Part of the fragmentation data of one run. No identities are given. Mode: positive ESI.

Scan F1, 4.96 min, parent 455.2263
147.085 ... 60
193.082 ... 45
209.113 ... 56
213.121 ... 45
229.100 ... 41
233.080 ... 44
245.081 ... 47
256.211 ... 47
265.148 ... 58
269.092 ... 40
306.163 ... 39
330.210 ... 41
453.246 ... 119
455.223 ... 999

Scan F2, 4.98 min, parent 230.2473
133.104 ... 112
147.090 ... 108
154.066 ... 176
173.077 ... 116
212.235 ... 455
213.127 ... 162
213.241 ... 185
228.264 ... 150
230.244 ... 999

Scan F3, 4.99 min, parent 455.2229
150.099 ... 52
163.108 ... 72
201.167 ... 54
211.088 ... 58
225.101 ... 54
233.055 ... 53
233.079 ... 59
253.139 ... 54
329.047 ... 48
381.172 ... 47
452.232 ... 57
453.143 ... 78
453.244 ... 383
455.219 ... 999

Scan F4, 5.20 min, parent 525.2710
148.002 ... 259
155.154 ... 77
184.075 ... 167
215.177 ... 88
233.076 ... 130
267.118 ... 151
281.087 ... 88
300.216 ... 73
327.072 ... 69
491.200 ... 155
491.219 ... 199
523.271 ... 71
523.318 ... 88
525.268 ... 999

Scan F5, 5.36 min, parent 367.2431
95.073 ... 61
95.086 ... 86
133.110 ... 58
145.101 ... 147
149.062 ... 65
159.123 ... 80
175.141 ... 62
199.152 ... 62
211.109 ... 58
227.192 ... 55
253.176 ... 71
281.214 ... 56
365.216 ... 106
367.240 ... 999

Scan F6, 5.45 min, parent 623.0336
291.940 ... 62
331.954 ... 100
351.959 ... 78
393.970 ... 241
413.975 ... 136
415.973 ... 119
455.989 ... 129
475.992 ... 205
477.989 ... 384
539.893 ... 60
540.007 ... 999
541.005 ... 105
558.016 ... 329
623.030 ... 781

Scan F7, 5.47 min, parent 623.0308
289.941 ... 87
331.950 ... 112
351.961 ... 101
393.971 ... 243
413.972 ... 200
415.968 ... 141
437.211 ... 88
455.985 ... 249
475.989 ... 258
477.988 ... 417
540.006 ... 999
541.012 ... 122
558.011 ... 398
623.031 ... 990

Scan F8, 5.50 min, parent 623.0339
289.941 ... 81
331.952 ... 111
351.963 ... 96
393.969 ... 214
413.970 ... 175
415.967 ... 144
455.988 ... 201
457.981 ... 77
475.992 ... 213
477.986 ... 446
540.006 ... 999
541.006 ... 107
558.014 ... 304
623.032 ... 798

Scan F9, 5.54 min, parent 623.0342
289.941 ... 67
331.952 ... 145
337.106 ... 89
351.959 ... 129
393.969 ... 173
413.977 ... 144
415.972 ... 128
455.984 ... 164
475.992 ... 230
477.988 ... 434
540.005 ... 999
541.008 ... 137
558.019 ... 306
623.034 ... 931

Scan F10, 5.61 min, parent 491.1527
104.106 ... 65
105.035 ... 465
149.060 ... 999
150.064 ... 92
184.074 ... 468
215.022 ... 143
285.062 ... 160
334.094 ... 751
335.100 ... 79
345.058 ... 65
371.080 ... 193
389.090 ... 166
475.105 ... 485
476.109 ... 155

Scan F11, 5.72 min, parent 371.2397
95.090 ... 71
113.064 ... 51
121.110 ... 55
125.001 ... 69
147.072 ... 66
149.064 ... 151
207.139 ... 70
249.045 ... 61
254.191 ... 79
283.165 ... 59
288.994 ... 54
324.277 ... 82
371.239 ... 999

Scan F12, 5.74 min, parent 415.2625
119.082 ... 64
123.086 ... 44
133.061 ... 45
149.058 ... 88
199.157 ... 41
255.246 ... 58
256.231 ... 49
277.176 ... 48
305.232 ... 41
327.084 ... 46
357.197 ... 41
399.328 ... 64
413.288 ... 170
415.263 ... 999

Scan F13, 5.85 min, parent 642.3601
122.063 ... 69
140.071 ... 96
152.070 ... 75
188.092 ... 593
206.103 ... 137
220.037 ... 133
294.062 ... 64
294.080 ... 64
337.106 ... 128
339.289 ... 999
340.290 ... 222
540.308 ... 100
558.315 ... 157
559.319 ... 76

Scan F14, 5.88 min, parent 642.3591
140.069 ... 126
149.060 ... 128
152.074 ... 90
170.079 ... 110
184.073 ... 103
188.090 ... 569
206.102 ... 115
220.032 ... 118
294.076 ... 110
339.286 ... 999
340.291 ... 282
540.311 ... 118
558.319 ... 161
559.323 ... 106

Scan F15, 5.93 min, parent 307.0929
105.037 ... 108
109.102 ... 62
123.047 ... 81
135.082 ... 62
151.110 ... 95
164.109 ... 63
165.094 ... 999
179.108 ... 71
179.145 ... 86
184.076 ... 110
193.121 ... 230
260.191 ... 90
263.179 ... 67
305.297 ... 66

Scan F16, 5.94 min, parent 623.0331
295.187 ... 185
349.056 ... 108
351.958 ... 102
353.953 ... 93
393.968 ... 244
413.977 ... 104
415.978 ... 138
455.985 ... 164
475.991 ... 235
477.989 ... 442
540.005 ... 999
541.000 ... 133
558.017 ... 285
623.035 ... 846

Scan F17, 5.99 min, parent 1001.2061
104.110 ... 39
184.073 ... 82
349.057 ... 999
350.056 ... 148
367.070 ... 38
367.340 ... 40
496.337 ... 92
497.342 ... 39
502.288 ... 101
522.354 ... 64

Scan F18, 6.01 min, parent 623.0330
331.952 ... 151
337.103 ... 100
351.956 ... 84
393.969 ... 240
413.974 ... 138
415.970 ... 158
455.985 ... 216
457.986 ... 95
475.994 ... 295
477.990 ... 507
540.009 ... 990
541.001 ... 116
558.021 ... 453
623.031 ... 999

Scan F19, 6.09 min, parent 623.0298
184.075 ... 224
331.952 ... 131
337.105 ... 144
351.958 ... 123
393.969 ... 305
413.979 ... 139
415.975 ... 185
455.984 ... 276
475.995 ... 301
477.990 ... 494
540.005 ... 970
541.003 ... 155
558.017 ... 273
623.031 ... 999

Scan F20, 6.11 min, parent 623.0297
184.072 ... 102
331.954 ... 128
337.103 ... 84
351.962 ... 105
393.973 ... 286
413.975 ... 183
415.978 ... 147
455.989 ... 194
475.993 ... 220
477.984 ... 427
540.006 ... 914
541.010 ... 120
558.013 ... 273
623.034 ... 999

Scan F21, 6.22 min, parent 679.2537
337.102 ... 294
338.106 ... 62
365.134 ... 999
366.136 ... 176
367.137 ... 32

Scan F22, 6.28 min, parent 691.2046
351.249 ... 161
365.134 ... 999
366.140 ... 228
367.133 ... 33

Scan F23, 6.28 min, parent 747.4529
171.145 ... 88
177.100 ... 120
184.072 ... 421
227.197 ... 360
228.190 ... 84
335.124 ... 87
365.129 ... 654
366.117 ... 97
395.271 ... 93
405.232 ... 100
421.221 ... 100
603.545 ... 83
605.547 ... 102
747.446 ... 999

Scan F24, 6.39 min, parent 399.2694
95.088 ... 56
98.101 ... 50
107.088 ... 51
121.064 ... 57
135.116 ... 56
145.097 ... 61
147.110 ... 87
149.134 ... 61
187.147 ... 56
189.161 ... 62
199.088 ... 56
215.180 ... 105
311.291 ... 111
399.270 ... 999

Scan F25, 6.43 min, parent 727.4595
184.074 ... 8
727.461 ... 999

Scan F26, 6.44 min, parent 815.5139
104.108 ... 10
184.040 ... 9
184.074 ... 141
185.075 ... 8
186.085 ... 11
247.189 ... 8
291.239 ... 11
292.233 ... 15
319.225 ... 9
487.282 ... 13
518.323 ... 10
546.354 ... 17
628.533 ... 7
815.513 ... 999

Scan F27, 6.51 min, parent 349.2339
131.086 ... 49
149.025 ... 27
161.078 ... 30
161.133 ... 27
184.070 ... 49
227.197 ... 33
245.077 ... 44
251.081 ... 35
264.994 ... 29
347.207 ... 31
347.339 ... 49
349.235 ... 999

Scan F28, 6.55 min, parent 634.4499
121.064 ... 139
133.085 ... 309
147.080 ... 165
149.098 ... 164
165.095 ... 265
177.112 ... 112
184.074 ... 999
209.117 ... 152
247.205 ... 480
248.212 ... 103
291.229 ... 438
319.226 ... 116
337.107 ... 733
338.100 ... 122

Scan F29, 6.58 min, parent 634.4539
111.048 ... 159
121.066 ... 131
125.096 ... 156
133.085 ... 354
165.091 ... 333
184.074 ... 999
203.132 ... 159
215.123 ... 128
219.171 ... 136
247.202 ... 334
291.230 ... 340
301.150 ... 176
337.103 ... 984
632.391 ... 196

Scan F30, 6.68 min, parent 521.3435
104.110 ... 82
125.002 ... 22
133.090 ... 27
155.070 ... 20
159.116 ... 16
163.021 ... 21
184.075 ... 451
232.093 ... 14
258.107 ... 16
381.194 ... 26
518.379 ... 17
519.323 ... 40
519.827 ... 23
521.344 ... 999

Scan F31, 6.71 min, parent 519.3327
133.087 ... 188
177.111 ... 137
184.075 ... 174
188.064 ... 41
217.096 ... 37
221.138 ... 78
289.151 ... 39
391.199 ... 41
441.296 ... 41
516.351 ... 52
516.835 ... 48
517.331 ... 134
517.376 ... 128
519.329 ... 999

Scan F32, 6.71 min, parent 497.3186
104.108 ... 67
121.100 ... 33
133.085 ... 105
144.054 ... 44
175.095 ... 34
177.092 ... 46
177.116 ... 106
184.074 ... 388
185.076 ... 63
217.110 ... 41
283.179 ... 46
481.234 ... 43
495.329 ... 51
497.317 ... 999

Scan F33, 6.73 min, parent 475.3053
133.090 ... 81
135.099 ... 40
177.112 ... 99
184.077 ... 45
188.101 ... 50
217.106 ... 78
283.179 ... 66
315.181 ... 40
333.208 ... 46
413.372 ... 60
437.235 ... 46
473.286 ... 77
473.339 ... 193
475.303 ... 999

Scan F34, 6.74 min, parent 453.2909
133.087 ... 140
134.075 ... 42
155.103 ... 40
177.113 ... 175
184.070 ... 54
188.102 ... 44
221.150 ... 43
289.155 ... 43
437.226 ... 51
450.247 ... 56
451.225 ... 58
451.260 ... 56
451.293 ... 108
453.291 ... 999

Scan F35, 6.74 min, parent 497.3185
102.072 ... 118
104.104 ... 86
177.096 ... 70
177.118 ... 178
184.073 ... 999
185.086 ... 69
227.133 ... 67
289.161 ... 74
333.179 ... 107
333.215 ... 70
375.197 ... 81
494.322 ... 95
495.331 ... 260
497.313 ... 566

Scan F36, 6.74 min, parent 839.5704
133.086 ... 14
134.090 ... 6
177.114 ... 8
184.073 ... 39
738.484 ... 5
835.593 ... 6
839.571 ... 999

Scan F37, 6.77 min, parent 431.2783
119.089 ... 190
121.063 ... 181
133.087 ... 224
177.108 ... 245
177.132 ... 171
187.146 ... 229
253.195 ... 196
290.160 ... 184
395.356 ... 364
413.371 ... 306
414.378 ... 168
429.234 ... 171
429.318 ... 610
431.283 ... 999

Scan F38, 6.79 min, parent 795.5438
184.073 ... 693
185.078 ... 56
255.231 ... 26
721.491 ... 36
795.544 ... 999

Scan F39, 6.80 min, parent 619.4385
331.954 ... 6
393.970 ... 11
415.967 ... 8
455.984 ... 7
475.989 ... 12
477.986 ... 16
540.005 ... 51
558.017 ... 16
619.436 ... 999

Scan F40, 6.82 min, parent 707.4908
184.074 ... 933
185.077 ... 168
707.489 ... 999

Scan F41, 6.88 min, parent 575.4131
397.252 ... 41
397.344 ... 996
398.347 ... 192
573.173 ... 69
573.222 ... 59
573.350 ... 135
575.411 ... 999

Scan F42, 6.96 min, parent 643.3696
101.062 ... 59
111.048 ... 180
129.055 ... 152
147.065 ... 95
197.116 ... 125
215.126 ... 999
216.126 ... 161
283.190 ... 57
365.136 ... 63
429.248 ... 213
430.234 ... 53
451.221 ... 50
557.304 ... 71
640.386 ... 50

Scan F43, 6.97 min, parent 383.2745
109.110 ... 39
129.060 ... 37
137.132 ... 50
151.106 ... 44
175.098 ... 38
175.117 ... 39
181.078 ... 38
252.040 ... 37
265.261 ... 42
281.191 ... 44
327.083 ... 98
378.304 ... 37
381.423 ... 77
383.276 ... 999

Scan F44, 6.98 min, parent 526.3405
104.107 ... 174
133.088 ... 270
177.112 ... 165
184.074 ... 837
185.088 ... 95
186.080 ... 89
215.176 ... 62
305.157 ... 65
327.197 ... 114
341.288 ... 85
506.358 ... 91
524.302 ... 74
524.360 ... 226
526.336 ... 999

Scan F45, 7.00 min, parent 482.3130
105.008 ... 38
133.087 ... 106
177.114 ... 136
221.138 ... 41
263.207 ... 37
283.174 ... 130
333.182 ... 39
341.312 ... 77
437.240 ... 42
443.311 ... 39
479.294 ... 44
479.332 ... 77
480.315 ... 52
482.313 ... 999

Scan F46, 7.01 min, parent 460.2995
133.087 ... 132
177.112 ... 190
184.065 ... 103
203.083 ... 71
221.144 ... 55
239.141 ... 62
253.125 ... 54
283.177 ... 110
313.143 ... 54
437.236 ... 56
457.259 ... 64
457.315 ... 101
457.361 ... 68
460.299 ... 999

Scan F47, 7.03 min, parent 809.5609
146.986 ... 24
184.073 ... 754
185.077 ... 48
809.560 ... 999

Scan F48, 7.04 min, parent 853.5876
131.072 ... 6
133.089 ... 5
149.063 ... 5
174.145 ... 6
184.071 ... 27
283.015 ... 24
361.200 ... 6
365.277 ... 5
429.264 ... 6
509.278 ... 5
721.515 ... 10
851.527 ... 5
851.591 ... 7
853.585 ... 999

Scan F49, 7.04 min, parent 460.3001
109.067 ... 79
223.063 ... 489
225.043 ... 746
268.979 ... 81
281.055 ... 110
284.999 ... 82
299.008 ... 92
299.061 ... 999
300.053 ... 157
355.054 ... 77
441.290 ... 72
457.343 ... 81
458.348 ... 110
460.304 ... 502

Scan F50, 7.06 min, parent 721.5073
184.074 ... 22
718.460 ... 6
719.476 ... 8
721.505 ... 999

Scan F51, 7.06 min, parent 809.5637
184.074 ... 999
185.077 ... 63
809.561 ... 827

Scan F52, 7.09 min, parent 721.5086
184.072 ... 32
353.271 ... 6
719.420 ... 11
719.476 ... 10
721.506 ... 999

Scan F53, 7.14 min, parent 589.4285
393.352 ... 19
411.360 ... 477
412.363 ... 91
429.374 ... 23
589.428 ... 999

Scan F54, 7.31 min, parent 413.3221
105.068 ... 40
145.103 ... 50
159.121 ... 40
161.131 ... 80
175.108 ... 48
184.079 ... 54
337.195 ... 42
339.225 ... 39
357.225 ... 43
369.218 ... 77
410.480 ... 40
411.252 ... 67
411.358 ... 50
413.321 ... 999

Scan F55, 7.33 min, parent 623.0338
289.940 ... 99
331.953 ... 166
351.957 ... 95
393.967 ... 202
395.958 ... 83
413.973 ... 206
415.973 ... 155
455.983 ... 189
475.996 ... 221
477.990 ... 358
540.004 ... 929
541.013 ... 126
558.018 ... 317
623.033 ... 999

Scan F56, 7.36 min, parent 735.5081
154.084 ... 39
184.073 ... 999
185.075 ... 116
427.247 ... 56
556.466 ... 64
557.451 ... 37
733.488 ... 55
735.504 ... 584

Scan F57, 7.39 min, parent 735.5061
107.092 ... 30
184.073 ... 999
185.074 ... 76
427.249 ... 53
733.371 ... 33
733.446 ... 81
733.467 ... 95
735.509 ... 202

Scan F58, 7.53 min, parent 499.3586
104.108 ... 24
125.061 ... 14
151.076 ... 18
175.112 ... 14
184.074 ... 59
206.133 ... 15
229.080 ... 16
248.060 ... 15
260.174 ... 14
267.153 ... 14
466.300 ... 17
497.292 ... 32
497.320 ... 42
499.361 ... 999

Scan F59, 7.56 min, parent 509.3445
104.112 ... 57
111.115 ... 44
140.061 ... 45
184.072 ... 78
197.079 ... 59
228.227 ... 59
256.263 ... 405
283.262 ... 222
311.296 ... 45
323.200 ... 48
506.315 ... 48
507.262 ... 62
507.332 ... 190
509.341 ... 999

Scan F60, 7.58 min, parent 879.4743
184.071 ... 69
283.022 ... 56
286.982 ... 21
421.300 ... 40
429.242 ... 17
449.340 ... 29
477.339 ... 22
481.319 ... 59
493.349 ... 19
577.520 ... 17
876.566 ... 26
877.517 ... 27
877.576 ... 47
879.474 ... 999

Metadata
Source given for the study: animalia
Mass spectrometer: maXis
Preparation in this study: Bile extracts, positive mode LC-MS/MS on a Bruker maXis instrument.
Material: bile
Method: positive mode LC-MS/MS, maXis
Study: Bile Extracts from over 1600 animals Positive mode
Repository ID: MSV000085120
